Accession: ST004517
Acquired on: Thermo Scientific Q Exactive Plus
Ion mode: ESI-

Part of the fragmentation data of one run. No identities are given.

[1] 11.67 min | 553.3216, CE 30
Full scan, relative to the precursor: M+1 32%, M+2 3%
msms = [(96.9601,51),(479.2099,6),(507.2058,14),(553.3214,999)]

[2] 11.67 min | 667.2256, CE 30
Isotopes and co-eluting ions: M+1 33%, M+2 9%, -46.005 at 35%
msms = [(54.0272,281),(63.8839,275),(121.0297,505),(122.9839,321),(128.0353,999),(150.1883,281),(195.9921,302),(540.8322,347)]

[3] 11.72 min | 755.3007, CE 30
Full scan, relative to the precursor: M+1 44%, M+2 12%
msms = [(62.0734,320),(111.0657,376),(121.0297,999),(165.7979,388),(182.8050,333),(201.9084,366),(227.8368,367),(339.1958,343),(582.1368,380)]

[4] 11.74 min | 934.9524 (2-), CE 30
msms = [(129.1025,42),(165.0672,71),(167.0819,51),(181.0979,39),(198.1253,128),(245.1293,46),(412.2335,39),(444.2628,83),(539.2991,52),(691.3967,75),(725.3807,47),(912.9559,129),(913.4529,92),(913.9527,93),(925.9459,56),(926.4520,53),(926.9519,54),(934.9510,999)]

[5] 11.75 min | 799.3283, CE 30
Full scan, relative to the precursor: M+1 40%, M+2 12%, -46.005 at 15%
msms = [(111.9326,343),(121.0298,999),(122.0330,353),(302.2122,317),(609.4368,346),(715.0269,391),(772.8610,633),(773.2377,339)]

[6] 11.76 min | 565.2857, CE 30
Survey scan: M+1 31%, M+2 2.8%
msms = [(62.9238,7),(535.2396,16),(565.2853,999)]

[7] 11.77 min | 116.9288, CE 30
msms = [(68.0270,999),(97.4393,500),(112.7517,132)]

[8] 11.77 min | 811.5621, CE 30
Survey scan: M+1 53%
msms = [(405.2650,999),(406.2683,150)]

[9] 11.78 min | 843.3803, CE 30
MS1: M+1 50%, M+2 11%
msms = [(67.9877,999),(67.9917,400),(76.0436,186),(80.8752,211),(121.0295,273),(324.2505,198),(359.1502,257),(405.2665,403),(406.2706,296),(567.2261,224)]

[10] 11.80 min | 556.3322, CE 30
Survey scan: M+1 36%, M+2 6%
msms = [(61.9290,6),(79.9576,6),(556.3322,999)]

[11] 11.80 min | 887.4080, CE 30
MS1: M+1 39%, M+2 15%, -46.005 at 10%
msms = [(73.6265,882),(78.2215,955),(80.2974,912),(80.4301,846),(92.5058,936),(108.3470,939),(122.2205,867),(123.3000,999)]

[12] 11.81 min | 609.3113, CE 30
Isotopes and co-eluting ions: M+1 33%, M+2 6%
msms = [(67.9173,57),(67.9214,118),(145.0387,21),(199.1158,22),(241.9052,21),(271.6978,20),(345.4017,22),(549.2908,67),(609.3121,999)]

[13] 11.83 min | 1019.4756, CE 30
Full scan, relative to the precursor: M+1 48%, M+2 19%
msms = [(89.0622,830),(305.3719,955),(757.7635,942),(958.3931,999)]

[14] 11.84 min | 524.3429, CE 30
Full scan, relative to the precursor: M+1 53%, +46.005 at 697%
msms = [(61.9886,203),(68.9682,230),(68.9716,288),(88.9333,115),(96.9604,317),(103.0580,119),(152.9965,152),(299.0869,137),(437.3119,745),(503.1724,128),(524.3461,999)]

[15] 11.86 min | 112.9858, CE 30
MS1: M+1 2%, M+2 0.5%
msms = [(53.6249,422),(60.0022,376),(66.0805,357),(68.4327,595),(68.4366,999),(87.1531,373),(97.4378,931),(102.3834,338),(104.9632,392)]

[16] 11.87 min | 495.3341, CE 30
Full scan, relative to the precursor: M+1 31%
msms = [(55.0395,53),(61.9883,59),(68.0304,90),(68.0342,232),(73.0295,49),(78.9593,45),(96.9602,133),(407.2803,325),(449.2886,291),(450.2944,56),(495.3293,999)]

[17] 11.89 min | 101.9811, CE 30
msms = [(52.2715,759),(57.3297,846),(97.4402,999),(99.0281,713)]

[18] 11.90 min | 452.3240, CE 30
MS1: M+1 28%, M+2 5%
msms = [(59.0063,37),(83.1192,37),(171.9675,37),(280.2142,36),(287.7445,35),(309.2100,96),(343.7825,41),(362.2940,117),(397.1055,34),(406.2688,999),(406.3198,88),(407.2809,558),(422.0748,37),(425.2923,68),(452.3261,119)]

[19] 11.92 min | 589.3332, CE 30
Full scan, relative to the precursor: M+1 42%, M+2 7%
msms = [(120.0126,999),(134.0284,66),(446.2374,167)]

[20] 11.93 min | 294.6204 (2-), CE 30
msms = [(68.0982,20),(68.1014,22),(68.5960,13),(79.9575,241),(80.9650,9),(96.9601,11),(97.4385,23),(106.9811,13),(149.0611,78),(165.0561,17),(229.0178,87),(230.0206,10),(275.8845,10),(294.6200,999),(318.1774,12),(360.1773,14),(360.2222,265),(361.2252,52)]

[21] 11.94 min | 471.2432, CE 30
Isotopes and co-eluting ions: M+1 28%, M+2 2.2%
msms = [(96.9602,396),(471.2426,999)]

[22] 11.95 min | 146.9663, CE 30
msms = [(58.9591,48),(61.9885,999),(87.9253,149),(102.9489,381),(123.9467,66)]

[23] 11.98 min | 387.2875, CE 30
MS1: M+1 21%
msms = [(79.9575,373),(96.9604,311),(102.0562,999),(108.9748,261),(151.0970,215),(290.1218,289)]

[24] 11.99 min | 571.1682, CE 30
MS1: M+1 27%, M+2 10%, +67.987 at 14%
msms = [(79.9575,50),(96.9604,75),(115.9208,30),(116.9288,108),(152.8956,123),(180.8910,148),(525.1629,999),(526.1658,130),(543.1730,56),(571.1700,217)]

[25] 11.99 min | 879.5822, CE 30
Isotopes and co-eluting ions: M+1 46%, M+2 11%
msms = [(96.9602,167),(471.2432,999),(472.2464,184)]

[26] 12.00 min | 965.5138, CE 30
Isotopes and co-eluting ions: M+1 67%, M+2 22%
msms = [(96.9602,379),(136.9918,77),(144.9174,64),(169.2090,61),(277.8871,68),(447.0734,71),(471.2420,999),(472.2478,141),(493.2263,119),(590.5023,103),(772.7743,87),(965.5093,673)]

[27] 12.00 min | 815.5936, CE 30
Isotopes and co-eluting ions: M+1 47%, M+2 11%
msms = [(407.2811,999),(408.2841,147),(425.2917,516),(426.2956,72),(815.5939,201)]

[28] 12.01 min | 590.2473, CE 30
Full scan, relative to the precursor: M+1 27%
msms = [(61.9885,34),(68.0382,120),(120.0124,35),(360.2228,117),(510.2909,999),(511.2980,115)]

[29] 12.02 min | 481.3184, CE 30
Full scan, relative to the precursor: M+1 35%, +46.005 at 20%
msms = [(96.9605,76),(401.2313,47),(437.2919,44),(481.3242,999)]

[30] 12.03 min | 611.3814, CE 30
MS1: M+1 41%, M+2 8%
msms = [(67.8929,33),(67.9340,47),(71.0138,61),(75.0088,96),(79.9576,61),(85.0297,91),(113.0249,94),(183.1358,35),(445.4278,40),(611.3835,999)]

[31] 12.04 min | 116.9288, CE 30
msms = [(59.7470,89),(60.9828,103),(67.7781,999),(79.1028,95),(83.9020,96),(97.4395,542),(99.2535,89)]

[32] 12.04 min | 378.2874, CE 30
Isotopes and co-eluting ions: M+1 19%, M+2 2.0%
msms = [(61.9884,999),(90.1005,616),(99.0798,735),(122.9158,692),(214.2106,680),(234.7897,681),(316.0818,659)]

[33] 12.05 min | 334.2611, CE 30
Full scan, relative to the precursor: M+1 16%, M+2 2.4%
msms = [(61.3424,260),(68.9887,999),(71.5880,229),(97.4414,436),(148.4625,336),(154.4205,259),(283.9893,242)]

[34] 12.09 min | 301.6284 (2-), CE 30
msms = [(79.9575,586),(80.9651,30),(97.4357,20),(97.4424,39),(163.0767,38),(243.0331,19),(301.6281,999),(360.2225,405),(361.2243,108),(523.2983,27)]

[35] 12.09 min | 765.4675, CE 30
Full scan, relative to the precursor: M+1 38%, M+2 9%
msms = [(59.0140,119),(61.9884,64),(71.0139,112),(72.9669,54),(75.0089,80),(89.0247,71),(95.1282,67),(113.0239,115),(293.7608,72),(342.1542,68),(389.9392,75),(420.7285,71),(563.6252,70),(765.4646,999)]

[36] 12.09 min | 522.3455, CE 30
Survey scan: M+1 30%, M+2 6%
msms = [(84.0093,999),(96.9603,59),(371.6597,35),(441.7488,42),(522.3464,200)]

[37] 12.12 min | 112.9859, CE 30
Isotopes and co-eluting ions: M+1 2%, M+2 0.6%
msms = [(52.0260,163),(52.2029,195),(68.4248,999),(70.8154,203),(70.8255,168),(83.2874,174),(86.3702,160),(97.4375,421),(97.4429,190),(107.6646,179)]

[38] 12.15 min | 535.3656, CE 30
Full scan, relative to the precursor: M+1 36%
msms = [(67.9600,278),(81.9563,41),(135.8813,42),(178.1805,46),(314.9156,49),(535.3710,999)]

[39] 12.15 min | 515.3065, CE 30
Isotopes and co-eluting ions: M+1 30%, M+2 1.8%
msms = [(96.9603,196),(515.3062,999)]

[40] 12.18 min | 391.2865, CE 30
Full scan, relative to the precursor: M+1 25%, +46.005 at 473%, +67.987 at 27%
msms = [(391.1805,8),(391.2025,6),(391.2863,999),(391.3929,6)]

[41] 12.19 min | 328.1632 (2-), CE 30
msms = [(57.0347,18),(59.0140,15),(71.0141,15),(72.9933,17),(75.0089,245),(85.0296,126),(87.0088,15),(95.0139,20),(96.9602,397),(97.4415,15),(113.0246,54),(319.1578,19),(328.1628,999),(481.3003,188),(482.3042,46),(535.3109,14),(581.3156,64),(582.3182,21)]

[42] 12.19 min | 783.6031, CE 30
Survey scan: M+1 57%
msms = [(391.2861,999),(392.2893,121)]

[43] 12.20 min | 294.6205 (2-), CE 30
msms = [(67.9842,44),(79.9575,290),(80.9652,10),(97.4408,23),(124.0076,9),(149.0613,74),(165.0559,20),(229.0181,109),(294.6200,999),(360.2224,280),(361.2262,43)]

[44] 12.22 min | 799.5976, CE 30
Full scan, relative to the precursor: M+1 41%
msms = [(407.2810,999),(408.2843,159)]

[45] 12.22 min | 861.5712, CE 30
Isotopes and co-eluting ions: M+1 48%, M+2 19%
msms = [(96.9602,337),(453.2322,999),(454.2356,186)]

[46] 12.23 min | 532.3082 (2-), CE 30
msms = [(75.0085,67),(79.9574,65),(85.0295,75),(96.9600,116),(97.4383,192),(97.4438,57),(124.0073,197),(151.6199,44),(263.1920,48),(328.1629,999),(328.6655,300),(481.2973,74),(497.1737,56),(581.3146,65),(797.7081,55),(1059.3932,50)]

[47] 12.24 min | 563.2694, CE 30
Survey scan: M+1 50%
msms = [(61.9884,21),(96.9600,46),(174.9001,12),(205.2253,13),(307.8621,14),(533.2206,14),(544.6989,14),(563.2693,999)]

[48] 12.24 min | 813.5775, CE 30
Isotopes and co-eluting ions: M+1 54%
msms = [(405.2654,999),(406.2690,133),(407.2812,246),(408.2845,33),(813.5777,65)]

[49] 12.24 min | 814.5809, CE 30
msms = [(407.2811,999)]

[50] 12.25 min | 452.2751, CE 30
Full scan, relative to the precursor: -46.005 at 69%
msms = [(96.9602,217),(407.2812,999)]

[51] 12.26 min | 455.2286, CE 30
msms = [(96.9603,164),(98.9561,195),(407.2813,94),(408.2847,88),(409.2875,999),(410.2896,44),(455.2337,470)]

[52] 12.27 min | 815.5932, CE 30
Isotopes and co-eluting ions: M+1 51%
msms = [(407.2811,999),(408.2845,140),(815.5932,61)]

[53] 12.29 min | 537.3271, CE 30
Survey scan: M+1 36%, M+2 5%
msms = [(96.9603,24),(537.3271,999)]

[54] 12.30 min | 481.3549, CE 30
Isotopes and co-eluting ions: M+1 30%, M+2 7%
msms = [(75.8771,150),(78.0941,175),(89.0247,687),(96.9604,318),(138.0218,150),(401.4595,176),(459.4822,170),(481.3550,999)]

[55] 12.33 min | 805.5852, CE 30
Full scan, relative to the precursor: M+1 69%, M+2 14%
msms = [(391.2862,747),(392.2896,106),(409.2960,36),(805.5848,999)]

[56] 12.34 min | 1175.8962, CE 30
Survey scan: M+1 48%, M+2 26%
msms = [(391.2864,999),(392.2907,86),(409.2980,81),(783.6017,277),(784.6041,53)]

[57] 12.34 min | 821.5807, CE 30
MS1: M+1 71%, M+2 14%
msms = [(61.9886,96),(68.0328,230),(283.0699,39),(391.1538,37),(391.2864,216),(407.2800,378),(408.2844,82),(429.2639,49),(445.9077,41),(522.9035,47),(703.3974,42),(821.5811,999)]

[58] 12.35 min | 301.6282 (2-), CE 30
msms = [(79.9575,558),(80.9652,27),(97.4396,62),(163.0770,38),(243.0336,30),(301.6280,999),(360.2225,393),(361.2254,78),(523.2965,33)]

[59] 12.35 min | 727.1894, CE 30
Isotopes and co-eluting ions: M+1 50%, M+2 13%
msms = [(60.0304,939),(119.1569,839),(231.8560,958),(553.1546,999)]

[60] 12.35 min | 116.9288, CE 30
msms = [(57.4341,162),(61.3093,170),(61.9107,205),(67.5218,177),(67.8034,843),(67.8076,999),(97.4397,953)]
